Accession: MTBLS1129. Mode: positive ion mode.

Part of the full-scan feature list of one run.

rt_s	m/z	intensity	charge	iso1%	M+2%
636	425.784	3.0e4	-	-	-
636	362.237	2.6e4	-	-	-
636	763.608	2.6e4	-	-	-
636	732.550	4.7e5	1	32	-
636	399.771	3.4e5	2	39	-
636	478.328	2.8e5	1	23	-
636	412.779	2.5e5	2	49	-
636	398.762	2.4e5	2	45	-
636	813.679	1.3e5	-	-	-
636	506.360	1.3e5	1	27	4
636	413.786	1.2e5	2	38	-
636	371.264	1.0e5	2	42	-
636	504.343	9.5e4	1	27	-
636	742.568	9.1e4	1	32	-
636	411.771	8.4e4	2	45	-
636	319.193	8.2e4	-	-	-
636	184.073	6.2e4	-	-	-
636	724.520	6.0e4	-	-	-
636	424.778	5.0e4	2	51	-
636	385.752	4.9e4	2	46	-
636	391.770	4.7e4	-	-	-
636	750.536	4.6e4	1	57	-
636	464.751	4.4e4	2	50	-
636	706.538	4.0e4	-	-	-
636	321.209	4.0e4	1	23	-
636	386.761	3.7e4	2	41	-
636	463.739	3.5e4	2	57	-
636	477.755	3.4e4	1	44	-
636	627.531	3.3e4	1	42	22
636	404.786	3.1e4	2	53	-
636	390.768	3.0e4	2	61	-
636	577.517	2.7e4	1	41	-
636	753.544	2.6e4	-	-	-
636	392.282	2.6e4	-	-	-
637	139.990	3.7e5	1	4	32
637	98.961	6.3e4	-	-	-
637	230.889	4.4e4	-	-	-
637	603.536	3.4e4	1	40	-
637	271.916	3.4e4	-	-	-
637	165.987	3.7e4	-	-	-
637	247.894	3.1e4	-	-	-
637	137.987	9.2e4	1	13	-
638	225.911	3.4e4	1	21	-
638	131.930	3.3e4	-	-	-
638	174.955	2.6e4	-	-	-
638	124.087	6.7e4	-	-	-
638	96.961	6.0e4	-	-	-
638	172.957	4.8e4	-	-	-
638	241.884	3.0e4	-	-	-
638	90.508	2.8e4	-	-	-
639	142.978	5.4e4	-	-	-
639	81.522	3.4e4	-	-	-
639	89.508	3.9e4	-	-	-
640	128.952	2.3e5	-	-	-
640	169.978	3.2e4	-	-	-
641	125.987	2.8e5	-	-	-
641	158.961	9.9e4	-	-	-
641	219.899	3.9e4	-	-	-
641	112.957	3.3e4	-	-	-
641	260.925	2.9e4	-	-	-
642	130.968	3.4e5	-	-	-
642	97.992	9.0e4	-	-	-
644	208.943	3.7e4	-	-	-
646	198.185	3.9e4	-	-	-
653	154.992	8.7e4	-	-	-
654	113.965	4.3e5	1	3	-
660	214.917	1.1e6	-	-	-
660	84.958	9.8e5	-	-	-
660	232.927	1.1e5	-	-	-
660	298.042	8.9e4	-	-	-
660	279.092	5.6e4	-	-	-
660	316.052	3.2e4	1	12	-
660	88.951	2.9e4	-	-	-
660	141.960	3.5e5	-	-	-
660	182.985	5.3e4	-	-	-
690	214.917	1.1e6	-	-	-
690	84.959	1.0e6	-	-	-
690	298.042	1.2e5	-	-	-
690	238.883	1.2e5	-	-	-
690	232.927	1.1e5	-	-	-
690	279.093	6.5e4	1	11	-
690	241.979	4.5e4	-	-	-
690	316.053	4.2e4	-	-	-
690	362.885	3.1e4	-	-	-
